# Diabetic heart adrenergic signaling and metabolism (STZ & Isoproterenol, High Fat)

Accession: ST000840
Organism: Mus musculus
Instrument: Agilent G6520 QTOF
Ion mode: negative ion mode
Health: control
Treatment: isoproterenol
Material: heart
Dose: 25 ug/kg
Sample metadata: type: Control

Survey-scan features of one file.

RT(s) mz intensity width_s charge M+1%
226 351.213 9.9e2 10 - -
226 695.413 8.0e2 8 - -
227 575.429 2.0e3 23 - -
227 177.153 1.7e3 18 - -
227 121.093 1.6e3 15 - -
227 1116.806 1.4e3 20 1 53
227 153.081 1.4e3 17 - -
227 744.462 1.3e3 14 - -
227 403.157 9.6e2 9 - -
227 413.226 8.7e2 9 - -
227 938.430 8.2e2 25 - -
228 422.211 1.4e3 45 - -
228 653.428 1.3e3 11 1 53
228 313.210 9.9e2 12 - -
229 777.509 1.5e3 12 - -
229 655.443 1.3e3 10 - -
229 389.201 1.1e3 15 - -
229 825.503 1.1e3 9 - -
229 221.142 1.1e3 15 - -
229 844.506 9.9e2 19 - -
229 1162.793 8.9e2 10 - -
230 1114.797 2.2e3 30 - -
230 539.260 2.2e3 20 1 41
230 1131.741 1.1e3 19 - -
230 413.217 8.6e2 5 - -
231 319.247 4.0e3 12 1 33
231 231.198 1.8e3 16 - -
231 631.445 1.6e3 10 1 50
231 286.250 1.1e3 6 - -
231 423.227 1.1e3 17 - -
231 633.460 8.5e2 7 - -
232 828.506 1.9e3 34 - -
233 85.023 2.9e3 68 - -
233 349.261 1.3e3 6 - -
233 629.429 1.3e3 10 1 59
233 131.025 1.0e3 18 - -
234 607.443 1.6e3 13 - -
234 443.121 9.9e2 20 - -
234 1091.807 9.6e2 9 - -
235 485.290 3.9e3 17 1 33
235 616.437 2.0e3 23 - -
235 271.222 9.7e2 6 - -
236 341.197 3.5e3 22 - -
236 1136.780 2.0e3 18 1 57
236 487.300 1.2e3 15 - -
236 849.554 9.8e2 15 - -
237 1138.800 2.9e3 14 1 70
237 1090.800 1.2e3 14 - -
237 762.497 1.1e3 5 - -
237 829.507 9.7e2 7 - -
237 804.508 9.4e2 23 - -
238 243.049 1.3e3 14 - -
238 1130.739 1.3e3 22 - -
238 764.485 1.2e3 42 - -
238 687.379 1.1e3 11 - -
238 342.205 1.1e3 5 - -
238 156.053 9.2e2 6 - -
239 321.229 3.8e3 13 - -
239 481.261 2.9e3 13 - -
239 489.321 2.5e3 15 1 40
239 318.992 1.5e3 28 - -
239 397.137 1.0e3 17 - -
240 291.218 2.8e3 15 - -
240 826.490 2.5e3 44 - -
240 367.216 2.1e3 7 - -
240 611.477 1.1e3 10 - -
240 786.478 1.1e3 19 - -
240 364.311 1.0e3 8 - -
241 658.546 1.5e3 29 - -
241 640.513 1.3e3 15 - -
241 836.506 1.1e3 14 - -
242 795.489 3.5e3 28 1 56
242 463.304 3.3e3 16 - -
242 143.026 2.7e3 56 - -
242 345.231 2.4e3 18 - -
242 1070.788 2.0e3 8 - -
242 1088.781 1.8e3 14 - -
242 946.598 1.8e3 30 - -
243 801.480 4.1e3 16 - -
243 337.178 3.5e3 11 - -
243 585.461 3.1e3 13 1 42
243 161.035 3.0e3 39 - -
243 418.275 2.7e3 15 - -
243 289.202 2.6e3 12 - -
243 71.008 1.7e3 41 - -
243 736.491 1.5e3 23 - -
243 1072.760 1.4e3 18 - -
243 803.525 1.4e3 20 - -
243 800.523 1.3e3 26 - -
243 804.522 1.2e3 14 - -
244 363.215 3.6e3 4 - -
244 823.548 2.5e3 78 - -
244 369.100 2.5e3 57 - -
244 794.516 1.8e3 21 - -
244 657.548 1.4e3 58 - -
244 825.512 1.3e3 26 - -
244 597.403 1.2e3 12 - -
245 850.530 2.0e3 29 - -
245 316.198 1.5e3 8 - -
245 827.488 1.4e3 43 - -
